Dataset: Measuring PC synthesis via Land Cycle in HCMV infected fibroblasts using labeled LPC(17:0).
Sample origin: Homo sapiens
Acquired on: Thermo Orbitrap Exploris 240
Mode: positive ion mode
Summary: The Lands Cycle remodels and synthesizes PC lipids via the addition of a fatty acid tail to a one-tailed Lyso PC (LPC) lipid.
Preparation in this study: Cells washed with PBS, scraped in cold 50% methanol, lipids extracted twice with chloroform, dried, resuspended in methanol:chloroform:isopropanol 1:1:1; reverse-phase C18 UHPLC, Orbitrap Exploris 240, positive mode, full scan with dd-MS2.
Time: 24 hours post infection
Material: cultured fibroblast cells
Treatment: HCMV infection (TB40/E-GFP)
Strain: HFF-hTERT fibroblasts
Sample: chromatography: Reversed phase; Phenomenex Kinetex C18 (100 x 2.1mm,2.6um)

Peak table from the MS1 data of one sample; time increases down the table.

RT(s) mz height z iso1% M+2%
797 946.879 2.2e5 1 67 -
797 1119.004 1.1e5 1 94 -
797 891.856 9.8e4 - - -
797 974.946 7.6e4 1 83 -
798 920.842 3.5e5 1 66 21
798 890.852 1.1e5 - - -
798 925.797 1.1e5 1 62 -
798 1039.865 5.8e4 1 85 -
798 970.858 4.0e5 1 78 29
798 1054.952 2.4e5 1 70 26
798 1004.936 1.9e5 1 73 22
798 989.850 1.4e5 1 69 -
798 975.813 1.0e5 1 63 -
800 1068.989 3.5e5 1 84 35
800 978.941 2.0e5 1 72 25
800 1375.191 1.9e5 1 78 30
800 820.790 1.4e5 1 72 -
800 1030.973 1.1e5 - - -
800 792.758 1.1e5 1 57 -
800 950.911 1.1e5 1 89 -
800 929.792 7.4e4 - - -
800 777.722 7.1e4 - - -
800 1022.910 6.1e4 1 45 -
800 1459.283 5.9e4 1 81 -
801 913.818 2.8e5 1 67 24
801 996.873 2.7e5 1 73 38
801 1080.967 1.5e5 1 82 -
801 771.641 1.1e5 1 63 -
802 972.894 1.5e5 1 77 -
802 1001.829 6.8e4 1 63 -
803 826.743 9.6e4 1 66 -
804 946.858 1.7e5 1 70 -
804 1091.806 1.5e5 2 141 -
804 1030.951 9.1e4 1 86 -
804 1095.305 6.0e4 - - -
805 939.834 1.7e5 1 74 36
805 1015.865 6.5e4 1 96 -
806 1018.972 4.9e5 1 70 25
806 1010.910 3.3e5 1 71 -
806 1095.005 1.8e5 1 91 -
806 977.929 6.8e4 - - -
806 976.926 6.0e4 - - -
807 743.667 1.8e5 1 48 -
807 822.805 1.8e5 1 56 -
807 546.360 6.2e4 - - -
807 738.712 1.4e5 1 60 -
808 369.352 4.1e5 - - -
808 846.805 2.7e5 1 62 14
808 803.738 1.2e5 - - -
808 1030.972 1.2e5 1 76 -
808 832.789 6.5e4 - - -
808 209.201 6.0e4 - - -
809 1044.988 6.2e5 1 73 33
809 965.850 2.4e5 1 65 30
809 818.774 2.3e5 1 40 -
809 797.656 2.0e5 1 64 -
809 981.823 7.1e4 1 62 -
810 1002.941 8.6e4 1 93 -
810 1006.973 7.8e4 1 79 -
810 998.909 7.7e4 1 60 -
811 923.881 7.9e4 - - -
811 1057.992 6.7e4 - - -
812 1060.926 7.6e4 - - -
812 764.728 6.0e4 1 71 -
813 991.865 1.7e5 1 74 34
813 922.878 1.2e5 - - -
813 1028.957 6.4e4 1 67 -
814 1071.004 3.9e5 1 82 31
814 972.873 2.6e5 1 74 25
814 896.842 2.4e5 1 70 -
814 1036.926 2.0e5 1 64 27
814 1401.209 1.6e5 1 89 81
814 980.935 1.3e5 1 63 -
814 1128.815 1.3e5 2 187 -
814 1121.020 1.2e5 1 80 -
814 1056.988 9.4e4 - - -
814 886.836 7.9e4 - - -
814 1485.302 5.9e4 1 125 -
815 1056.967 1.5e5 1 72 26
815 802.743 9.3e4 1 53 -
816 892.868 9.1e4 1 57 -
816 977.829 6.5e4 1 58 -
816 1022.889 5.9e4 1 80 -
817 1006.951 6.2e5 1 75 32
817 927.812 3.5e5 1 55 17
817 948.894 1.7e5 1 76 -
817 992.935 1.4e5 1 71 -
817 623.576 1.1e5 1 58 -
817 1032.988 9.9e4 1 76 -
817 964.905 9.6e4 - - -
817 976.962 8.6e4 1 60 -
818 731.667 2.2e5 1 55 -
818 810.806 1.7e5 - - -
818 1062.941 1.1e5 1 83 -
818 1404.228 9.4e4 - - -
818 726.712 9.1e4 1 49 -
819 918.883 7.1e4 1 63 -
820 998.889 1.1e5 1 93 31
821 822.805 5.8e5 1 63 20
821 773.656 5.0e5 1 55 10
821 794.774 4.5e5 1 58 16
821 1492.377 3.0e5 1 100 60
821 953.828 2.6e5 1 69 23
821 779.737 2.4e5 1 68 -
821 649.592 1.8e5 1 39 -
821 808.790 1.5e5 1 57 -
821 1018.951 1.3e5 1 72 -
821 990.920 1.2e5 1 54 -
821 834.805 1.1e5 1 78 -
821 825.670 1.1e5 1 52 -
821 766.743 8.3e4 - - -
821 1405.231 7.8e4 - - -
821 1017.881 7.3e4 1 80 -
821 1032.967 5.9e5 1 87 30
821 974.910 1.7e5 1 56 24
821 1487.422 1.7e5 1 104 58
821 1097.020 1.4e5 1 94 35
821 1147.959 8.7e4 1 99 -
821 976.893 5.9e4 - - -
821 828.758 5.8e4 - - -
822 1012.925 2.9e5 1 65 -
822 1165.824 1.4e5 2 177 -
822 1082.983 6.7e4 - - -
823 1024.904 7.3e4 - - -
824 936.894 2.5e5 1 60 -
824 1020.988 1.5e5 1 67 -
825 1000.926 8.6e4 1 85 -
825 820.790 7.1e4 - - -
825 862.836 5.0e5 1 69 24
825 783.698 4.6e5 1 59 20
825 848.821 8.9e4 1 69 -
825 799.672 8.2e4 1 53 -
828 962.910 5.5e5 1 63 20
828 1047.004 3.4e5 1 80 27
828 1038.941 1.9e5 1 71 -
828 974.889 1.6e5 1 95 -
828 967.866 1.2e5 1 75 33
828 1123.035 1.1e5 1 81 40
828 1058.983 9.6e4 1 83 29
828 938.866 7.4e4 - - -
828 936.873 6.7e4 - - -
828 979.849 5.9e4 - - -
829 854.773 1.3e5 1 72 -
830 1073.020 4.1e5 1 88 35
830 1059.004 1.2e5 1 55 -
830 1429.241 1.0e5 - - -
831 993.881 1.5e5 1 78 29
831 1202.334 6.2e4 2 204 -
831 1030.973 5.9e4 1 83 -
832 950.910 8.8e4 - - -
833 771.698 2.3e5 1 49 -
833 850.836 2.0e5 1 66 23
833 759.698 7.0e4 - - -
834 766.743 2.1e5 1 49 19
834 1000.905 1.4e5 1 80 28
834 804.758 9.0e4 1 59 -
834 1084.999 8.0e4 1 94 -
834 809.714 5.8e4 1 68 -
835 1099.036 1.6e5 1 74 34
835 904.832 1.1e5 - - -
835 1064.957 7.0e4 - - -
835 1035.004 6.7e4 - - -
835 1014.941 2.8e5 1 69 29
835 951.913 7.3e4 - - -
835 1019.897 6.6e4 1 85 -
836 1430.244 1.2e5 1 80 51
838 924.873 1.8e5 1 66 23
838 1008.967 1.2e5 1 69 -
838 1004.993 7.3e4 1 69 -
839 920.899 9.1e4 1 60 -
839 929.829 7.1e4 1 55 -
839 1239.844 1.1e5 2 150 -
839 492.425 8.1e4 - - -
840 955.844 1.1e5 1 66 -
840 976.925 9.0e4 1 66 29
841 950.889 5.0e5 1 68 25
841 1034.983 2.2e5 1 90 33
841 946.915 1.1e5 1 53 -
841 1031.009 9.9e4 1 69 -
844 976.904 1.8e5 1 75 28
844 1060.998 1.0e5 1 85 -
844 824.821 8.9e4 - - -
844 759.698 5.8e5 1 55 16
844 838.836 5.1e5 1 68 18
844 754.743 3.8e5 1 52 -
844 1040.956 1.3e5 1 74 29
844 1125.051 9.3e4 1 80 -
844 775.672 8.7e4 1 68 -
844 1002.941 6.6e4 1 80 -
845 1049.020 8.5e4 1 80 -
846 850.836 2.6e5 1 67 23
846 822.805 1.9e5 1 84 -
846 801.688 1.9e5 1 77 -
846 807.769 1.3e5 1 68 -
846 964.926 1.1e5 1 86 -
846 836.820 9.3e4 1 78 -
846 1548.440 6.0e4 - - -
846 856.789 5.7e4 - - -
847 1276.854 7.5e4 2 204 -
849 1066.973 7.0e4 1 83 -
